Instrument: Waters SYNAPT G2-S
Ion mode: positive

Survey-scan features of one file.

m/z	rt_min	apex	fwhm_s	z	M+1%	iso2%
245.0990	3.60	4.6e2	12	-	-	-
215.0868	3.60	2.7e2	16	-	-	-
236.9373	3.62	3.5e2	45	-	-	-
554.2523	3.62	2.5e2	8	-	-	-
395.0546	3.66	7.3e2	8	-	-	-
123.0431	3.66	7.1e2	7	-	-	-
107.0483	3.66	7.1e2	11	-	-	-
158.0591	3.66	5.5e2	9	-	-	-
658.1511	3.66	4.4e2	18	-	-	-
231.1190	3.66	4.0e2	20	-	-	-
134.0351	3.66	4.0e2	8	-	-	-
124.9908	3.66	3.8e2	9	-	-	-
118.0856	3.66	3.7e2	23	-	-	-
326.1942	3.66	2.2e2	8	-	-	-
329.1440	3.68	4.2e2	9	-	-	-
405.9945	3.68	3.0e2	7	-	-	-
257.9830	3.68	2.2e2	10	-	-	-
112.1113	3.68	1.8e2	11	-	-	-
408.9993	3.68	1.1e2	13	-	-	-
142.0854	3.68	9.9e1	12	-	-	-
261.0954	3.71	5.5e2	5	-	-	-
104.0077	3.71	1.9e2	21	-	-	-
125.9849	3.71	1.9e2	15	-	-	-
99.9685	3.74	2.2e2	14	-	-	-
337.1733	3.76	2.8e2	17	-	-	-
307.8576	3.76	2.5e2	10	-	-	-
275.8851	3.76	2.1e2	20	-	-	-
199.1799	3.76	1.9e2	19	-	-	-
241.8830	3.76	1.1e2	14	-	-	-
309.8394	3.76	1.1e2	17	-	-	-
129.1375	3.78	4.1e2	10	-	-	-
191.9405	3.78	2.9e2	16	-	-	-
177.9467	3.78	2.5e2	7	-	-	-
627.6705	3.78	1.4e2	12	-	-	-
403.1556	3.80	4.9e2	6	-	-	-
317.1188	3.80	3.9e2	10	-	-	-
184.8839	3.80	2.4e2	28	-	-	-
201.1091	3.80	2.1e2	17	-	-	-
270.8877	3.80	1.6e2	14	-	-	-
437.1015	3.82	3.3e2	6	-	-	-
257.0985	3.82	3.1e2	12	-	-	-
174.1849	3.82	3.0e2	8	-	-	-
94.9652	3.82	2.3e2	35	-	-	-
149.9059	3.82	1.8e2	13	-	-	-
178.1209	3.82	1.8e2	16	-	-	-
203.2212	3.85	4.5e2	7	-	-	-
160.1396	3.85	2.6e2	11	-	-	-
301.0731	3.85	2.0e2	39	-	-	-
214.1099	3.85	1.6e2	8	-	-	-
223.9045	3.85	1.1e2	18	-	-	-
91.0539	3.87	5.9e2	7	-	-	-
366.0229	3.87	5.4e2	11	-	-	-
210.1836	3.87	3.4e2	6	-	-	-
154.9655	3.87	3.1e2	10	-	-	-
423.2208	3.87	1.7e2	8	-	-	-
140.9601	3.87	1.5e2	25	-	-	-
413.2613	3.87	1.4e2	7	-	-	-
647.6402	3.90	2.7e2	15	-	-	-
455.1491	3.90	2.6e2	12	-	-	-
117.9582	3.90	2.0e2	29	-	-	-
281.8424	3.90	1.7e2	16	-	-	-
289.0204	3.90	1.3e2	11	-	-	-
213.8891	3.90	1.1e2	18	-	-	-
145.0271	3.92	5.9e2	9	-	-	-
271.0698	3.92	3.4e2	6	-	-	-
393.0410	3.92	2.5e2	16	-	-	-
1016.3271	3.92	2.4e2	17	-	-	-
156.0409	3.92	2.2e2	20	-	-	-
131.9681	3.92	1.3e2	30	-	-	-
197.0255	3.92	1.2e2	10	-	-	-
191.9299	3.92	1.2e2	16	-	-	-
274.9849	3.95	6.3e2	8	-	-	-
261.0848	3.95	5.6e2	6	-	-	-
135.0431	3.95	4.6e2	12	-	-	-
510.2286	3.95	4.4e2	6	-	-	-
117.0325	3.95	4.0e2	5	-	-	-
393.0547	3.95	3.8e2	11	-	-	-
538.6386	3.95	3.4e2	17	-	-	-
646.6281	3.95	3.1e2	6	-	-	-
203.0794	3.95	2.0e2	6	-	-	-
503.1091	3.98	1.0e3	5	-	-	-
171.0979	3.98	9.4e2	10	-	-	-
309.0943	3.98	9.1e2	6	-	-	-
413.0782	3.98	5.9e2	6	-	-	-
1033.3323	3.98	3.6e2	6	-	-	-
990.2586	3.98	3.4e2	5	-	-	-
201.8857	3.98	2.6e2	22	-	-	-
149.0227	3.98	2.1e2	15	-	-	-
802.1949	3.98	1.2e2	9	-	-	-
619.6655	4.00	9.2e2	15	2	76	-
277.0949	4.00	7.0e2	11	-	-	-
630.2324	4.00	3.8e2	11	-	-	-
231.0949	4.00	2.3e2	12	-	-	-
125.9844	4.00	1.8e2	9	-	-	-
71.9281	4.00	1.1e2	15	-	-	-
627.1531	4.03	9.2e2	7	-	-	-
387.1614	4.03	8.2e2	9	-	-	-
140.0675	4.03	3.4e2	38	-	-	-
110.9594	4.03	2.1e2	13	-	-	-
229.1028	4.03	2.0e2	25	-	-	-
262.8555	4.03	2.0e2	35	-	-	-
333.0544	4.08	1.0e3	21	-	-	-
409.1798	4.08	9.5e2	11	-	-	-
104.0081	4.08	1.7e2	9	-	-	-
1003.1703	4.10	8.2e2	7	-	-	-
1128.3168	4.10	3.8e2	15	-	-	-
268.9083	4.12	1.8e2	36	-	-	-
1127.9472	4.15	5.6e2	13	2	132	-
275.0900	4.15	4.8e2	15	-	-	-
511.1203	4.18	1.1e3	11	-	-	-
316.0545	4.18	1.1e3	8	-	-	-
949.2585	4.18	1.0e3	11	-	-	-
412.5637	4.18	9.9e2	8	-	-	-
167.0327	4.18	9.8e2	11	-	-	-
493.5907	4.18	9.5e2	10	-	-	-
119.0485	4.18	8.6e2	10	-	-	-
315.0477	4.18	7.5e2	14	-	-	-
302.0401	4.18	6.9e2	15	-	-	-
493.0974	4.18	6.7e2	8	-	-	-
526.0738	4.18	5.6e2	16	1	31	-
488.1055	4.18	5.1e2	15	-	-	-
769.1967	4.18	4.6e2	12	-	-	-
213.0903	4.18	4.1e2	15	-	-	-
512.5635	4.18	3.7e2	8	-	-	-
508.0656	4.18	2.0e2	19	-	-	-
161.0955	4.18	1.9e2	22	-	-	-
331.0449	4.18	1.8e2	10	-	-	-
217.1036	4.22	4.1e2	42	-	-	-
111.0436	4.22	1.6e2	12	-	-	-
801.2201	4.25	6.7e2	16	-	-	-
429.9978	4.25	3.1e2	8	-	-	-
510.0977	4.25	3.1e2	11	-	-	-
215.0709	4.25	2.3e2	16	-	-	-
962.2576	4.25	2.1e2	11	-	-	-
91.0538	4.25	2.0e2	21	-	-	-
1003.2474	4.32	1.0e3	8	-	-	-
500.5977	4.32	5.8e2	8	-	-	-
177.9472	4.32	3.1e2	15	-	-	-
271.0291	4.32	2.5e2	12	-	-	-
801.2396	4.35	1.0e3	11	1	51	-
1003.2322	4.35	4.5e2	13	-	-	-
1005.2456	4.35	3.3e2	14	-	-	-
854.1468	4.35	2.7e2	10	-	-	-
349.0894	4.39	7.5e2	9	-	-	-
1163.4482	4.39	6.7e2	9	-	-	-
181.0491	4.39	4.8e2	15	-	-	-
223.0584	4.39	4.6e2	13	-	-	-
517.1234	4.42	7.5e2	7	-	-	-
275.8866	4.42	3.0e2	15	-	-	-
510.0689	4.42	2.2e2	19	-	-	-
97.9616	4.42	1.6e2	15	-	-	-
619.6684	4.47	6.4e2	9	-	-	-
112.9662	4.47	2.6e2	23	-	-	-
461.7372	4.51	1.0e3	14	-	-	-
236.9372	4.51	3.0e2	37	-	-	-
1004.2649	4.51	2.2e2	8	-	-	-
429.0928	4.54	1.0e3	10	-	-	-
510.1171	4.54	9.0e2	8	2	54	-
411.0892	4.54	7.7e2	14	-	-	-
703.1832	4.54	4.1e2	14	-	-	-
560.2566	4.54	4.0e2	20	-	-	-
471.2050	4.58	7.7e2	8	-	-	-
474.3557	4.58	7.4e2	6	-	-	-
548.3033	4.58	7.2e2	12	-	-	-
364.8339	4.58	5.6e2	8	-	-	-
578.7379	4.58	4.9e2	17	-	-	-
527.1327	4.58	3.7e2	10	-	-	-
97.0280	4.58	3.6e2	15	-	-	-
587.7296	4.58	2.8e2	15	-	-	-
417.3514	4.61	8.1e2	11	-	-	-
358.5098	4.61	3.7e2	15	-	-	-
287.9902	4.65	5.3e2	11	-	-	-
154.9656	4.65	3.4e2	32	-	-	-
317.0660	4.65	3.3e2	14	-	-	-
255.2091	4.68	9.8e2	12	-	-	-
396.3236	4.68	9.2e2	13	-	-	-
580.4087	4.68	7.8e2	20	-	-	-
329.0797	4.68	7.6e2	15	-	-	-
379.0256	4.68	7.3e2	8	-	-	-
511.0660	4.68	6.6e2	19	-	-	-
248.0531	4.68	5.9e2	8	-	-	-
173.0792	4.72	1.1e3	8	-	-	-
572.3522	4.72	3.7e2	8	-	-	-
141.9828	4.72	3.3e2	24	-	-	-
199.0923	4.75	3.5e2	15	-	-	-
94.9653	4.75	2.5e2	38	-	-	-
167.9178	4.78	4.0e2	13	-	-	-
184.8841	4.78	3.7e2	20	-	-	-
1053.5474	4.78	3.1e2	11	-	-	-
100.9563	4.78	2.9e2	65	-	-	-
567.7501	4.78	2.7e2	9	-	-	-
545.2543	4.82	9.4e2	13	-	-	-
903.4943	4.82	5.8e2	6	-	-	-
280.0959	4.85	3.2e2	15	-	-	-
253.1926	4.90	6.1e2	11	-	-	-
555.2230	4.94	2.7e2	17	-	-	-
786.8541	4.94	2.7e2	17	-	-	-
177.9472	4.94	2.5e2	34	-	-	-
565.7587	4.97	6.7e2	9	-	-	-
127.0386	4.97	6.6e2	16	-	-	-
145.0483	4.97	6.5e2	14	-	-	-
115.0378	4.97	2.8e2	9	-	-	-
395.2916	5.01	1.0e3	16	-	-	-
457.2028	5.01	9.9e2	13	-	-	-
570.7433	5.01	9.7e2	11	-	-	-
308.0735	5.01	7.5e2	15	-	-	-
352.8434	5.01	6.8e2	11	-	-	-
364.1589	5.01	6.7e2	11	-	-	-
474.1962	5.01	5.0e2	13	-	-	-
532.0451	5.01	4.7e2	11	-	-	-
568.7497	5.01	4.2e2	20	-	-	-
578.3685	5.05	8.0e2	31	-	-	-
473.2683	5.05	4.8e2	13	-	-	-
555.7249	5.05	3.3e2	19	-	-	-
593.3658	5.08	8.4e2	11	-	-	-
177.1271	5.19	7.1e2	12	-	-	-
737.4072	5.22	5.1e2	25	-	-	-
208.9421	5.22	5.1e2	97	-	-	-
901.4831	5.22	3.6e2	17	-	-	-
545.2387	5.25	3.1e2	14	-	-	-
546.2266	5.25	3.1e2	17	-	-	-
329.1920	5.31	1.0e3	7	-	-	-
161.0943	5.31	8.3e2	7	-	-	-
171.1476	5.31	5.9e2	11	-	-	-
105.0329	5.34	7.4e2	5	-	-	-
788.4355	5.34	5.9e2	13	-	-	-
579.3744	5.34	5.7e2	14	-	-	-
71.9289	5.37	3.1e2	16	-	-	-
149.9050	5.37	2.2e2	18	-	-	-
239.0878	5.37	2.1e2	13	-	-	-
521.2803	5.37	2.0e2	9	-	-	-
617.3605	5.40	2.9e2	9	-	-	-
211.0639	5.40	2.5e2	7	-	-	-
495.2519	5.43	9.0e2	11	-	-	-
199.1301	5.45	8.1e2	9	-	-	-
540.3011	5.45	3.9e2	11	-	-	-
201.8856	5.48	3.9e2	56	-	-	-
379.0269	5.48	2.5e2	14	-	-	-
177.1261	5.48	2.0e2	24	-	-	-
191.9365	5.52	4.2e2	29	-	-	-
378.0248	5.52	2.3e2	45	-	-	-
104.0081	5.52	2.3e2	58	-	-	-
114.9701	5.52	2.3e2	9	-	-	-
179.0637	5.55	1.6e2	21	-	-	-
192.9302	5.61	1.8e2	17	-	-	-
187.1263	5.61	1.4e2	10	-	-	-
268.9099	5.64	2.5e2	28	-	-	-
143.9581	5.64	1.7e2	17	-	-	-
125.9855	5.67	3.4e2	42	-	-	-
151.9216	5.67	3.3e2	55	-	-	-
136.9207	5.67	3.2e2	43	-	-	-
685.3345	5.72	7.4e2	18	-	-	-
417.3541	5.72	3.1e2	15	-	-	-
197.9136	5.72	2.2e2	20	-	-	-
196.9108	5.72	1.4e2	34	-	-	-
329.1561	5.75	3.4e2	10	-	-	-
136.9302	5.75	3.3e2	45	-	-	-
389.2494	5.77	9.7e2	10	-	-	-
158.9604	5.77	7.5e2	39	-	-	-
117.9342	5.77	7.1e2	98	-	-	-
576.2304	5.77	5.2e2	7	-	-	-
275.8865	5.77	3.8e2	29	-	-	-
173.0778	5.77	3.7e2	22	-	-	-
158.0948	5.77	2.4e2	17	-	-	-
97.9615	5.77	2.1e2	30	-	-	-
96.9713	5.77	2.0e2	38	-	-	-
583.3051	5.81	5.1e2	7	-	-	-
149.9058	5.81	2.6e2	13	-	-	-
258.8849	5.81	1.8e2	10	-	-	-
137.9637	5.81	1.6e2	8	-	-	-
169.9061	5.81	1.3e2	20	-	-	-
261.1230	5.83	4.4e2	8	-	-	-
599.2757	5.83	3.0e2	7	-	-	-
150.9126	5.83	1.5e2	11	-	-	-
213.1092	5.86	3.0e2	23	-	-	-
149.0223	5.86	1.8e2	33	-	-	-
97.9679	5.89	8.7e2	24	-	-	-
72.9366	5.89	6.0e2	55	-	-	-
271.1132	5.89	5.7e2	7	-	-	-
156.8889	5.89	3.3e2	20	-	-	-
99.9687	5.89	2.1e2	36	-	-	-
221.1148	5.89	1.8e2	16	-	-	-
191.9392	5.91	4.8e2	22	-	-	-
118.0853	5.91	3.8e2	18	-	-	-
94.9653	5.91	3.4e2	30	-	-	-
262.8559	5.91	3.1e2	41	-	-	-
218.9265	5.94	5.5e2	54	-	-	-
279.8634	5.94	1.9e2	12	-	-	-
301.0730	5.99	5.4e2	28	-	-	-
787.3033	6.02	1.1e3	7	-	-	-
87.0433	6.02	7.1e2	10	-	-	-
138.9713	6.02	2.3e2	13	-	-	-
213.8856	6.02	1.7e2	16	-	-	-
137.9865	6.06	9.7e2	130	-	-	-
140.0675	6.06	6.1e2	20	-	-	-
194.1165	6.06	3.2e2	52	-	-	-
217.8586	6.06	3.0e2	26	-	-	-
333.2046	6.06	2.5e2	15	-	-	-
247.8909	6.06	2.2e2	38	-	-	-
186.9552	6.06	1.8e2	21	-	-	-
82.0134	6.06	1.4e2	17	-	-	-
128.9707	6.06	1.2e2	27	-	-	-
117.9341	6.08	8.5e2	25	-	-	-
295.1875	6.08	5.1e2	9	-	-	-
639.2516	6.08	1.6e2	19	-	-	-
115.9633	6.13	6.4e2	48	-	-	-
1071.4915	6.13	2.9e2	11	-	-	-
234.8620	6.13	2.8e2	25	-	-	-
185.8830	6.13	1.5e2	23	-	-	-
107.0844	6.13	1.0e2	8	-	-	-
206.9723	6.15	7.7e2	8	-	-	-
170.9960	6.15	4.8e2	12	-	-	-
413.3020	6.18	9.6e2	13	1	39	-
593.3648	6.18	8.8e2	11	-	-	-
226.1791	6.18	4.8e2	8	-	-	-
413.2628	6.18	3.4e2	49	-	-	-
553.2204	6.18	3.3e2	14	-	-	-
536.2461	6.18	3.0e2	13	-	-	-
275.8859	6.18	2.8e2	20	-	-	-
852.3748	6.20	6.0e2	9	1	64	-
544.2312	6.20	5.9e2	12	2	57	-
537.2638	6.20	4.8e2	7	-	-	-
103.9551	6.20	2.2e2	13	-	-	-
852.3826	6.22	5.7e2	12	1	67	-
273.2183	6.22	5.5e2	13	-	-	-
569.2908	6.22	5.0e2	5	-	-	-
553.2374	6.22	4.5e2	6	-	-	-
537.2530	6.22	3.9e2	8	-	-	-
313.1289	6.22	3.4e2	7	-	-	-
177.9468	6.22	3.1e2	54	-	-	-
197.9163	6.22	1.1e2	18	-	-	-
124.0861	6.22	1.1e2	10	-	-	-
290.8559	6.24	3.8e2	25	-	-	-
594.3709	6.24	2.7e2	4	-	-	-
268.9073	6.24	2.5e2	49	-	-	-
541.2596	6.24	2.5e2	18	-	-	-
261.1266	6.24	2.4e2	9	-	-	-
243.8819	6.24	1.9e2	34	-	-	-
236.9366	6.26	4.6e2	51	-	-	-
890.9529	6.26	3.9e2	9	-	-	-
239.0882	6.26	3.2e2	17	-	-	-
255.2079	6.26	2.6e2	13	-	-	-
447.2892	6.26	2.5e2	9	-	-	-
307.8572	6.26	2.2e2	61	-	-	-
110.9601	6.27	2.1e2	53	-	-	-
165.9908	6.27	1.4e2	22	-	-	-
192.9275	6.29	2.0e2	9	-	-	-
102.9537	6.29	1.8e2	10	-	-	-
219.1732	6.29	1.5e2	7	-	-	-
135.0792	6.29	1.5e2	10	-	-	-
167.9160	6.31	5.5e2	16	-	-	-
299.1117	6.31	1.5e2	9	-	-	-
241.8807	6.31	1.4e2	15	-	-	-
191.9370	6.33	4.0e2	12	-	-	-
171.1476	6.33	3.1e2	42	-	-	-
230.8883	6.33	1.9e2	8	-	-	-
215.8875	6.33	1.7e2	16	-	-	-
159.1167	6.33	1.5e2	8	-	-	-
220.2038	6.33	1.3e2	12	-	-	-
149.0230	6.33	1.1e2	10	-	-	-
667.2880	6.35	6.6e2	6	-	-	-
258.8847	6.35	2.3e2	17	-	-	-
1035.5535	6.35	2.0e2	18	-	-	-
96.0772	6.35	1.1e2	10	-	-	-
201.9550	6.38	3.0e2	72	-	-	-
245.1341	6.38	2.2e2	7	-	-	-
113.9551	6.38	1.7e2	14	-	-	-
131.0848	6.38	1.5e2	15	-	-	-
618.3090	6.44	9.5e2	3	-	-	-
623.2609	6.44	5.9e2	4	-	-	-
235.1303	6.44	2.9e2	11	-	-	-
903.7327	6.44	1.8e2	17	-	-	-
87.9444	6.44	1.5e2	25	-	-	-
320.1179	6.46	6.6e2	7	-	-	-
1034.5444	6.46	2.7e2	26	-	-	-
103.9544	6.46	2.5e2	14	-	-	-
301.1594	6.46	2.1e2	10	-	-	-
74.9372	6.46	1.9e2	7	-	-	-
196.9106	6.46	1.9e2	24	-	-	-
527.7586	6.46	1.4e2	9	-	-	-
124.0865	6.46	1.2e2	10	-	-	-
163.0739	6.47	8.7e2	6	1	18	-
218.1522	6.47	3.8e2	6	-	-	-
233.1144	6.47	2.3e2	10	-	-	-
299.1439	6.47	1.8e2	9	-	-	-
97.9615	6.47	1.5e2	15	-	-	-
185.1136	6.47	1.2e2	13	-	-	-
247.8909	6.49	2.1e2	12	-	-	-
895.7018	6.49	1.9e2	10	-	-	-
199.1775	6.54	1.8e2	10	-	-	-
230.8884	6.54	1.4e2	13	-	-	-
138.9700	6.54	1.2e2	14	-	-	-
243.1179	6.56	2.1e2	23	-	-	-
219.8962	6.56	1.5e2	31	-	-	-
179.0627	6.56	1.4e2	8	-	-	-
569.2909	6.58	3.7e2	7	-	-	-
234.8600	6.58	2.2e2	8	-	-	-
295.1999	6.58	1.9e2	7	-	-	-
392.8121	6.58	1.6e2	14	-	-	-
321.2404	6.60	8.4e2	8	-	-	-
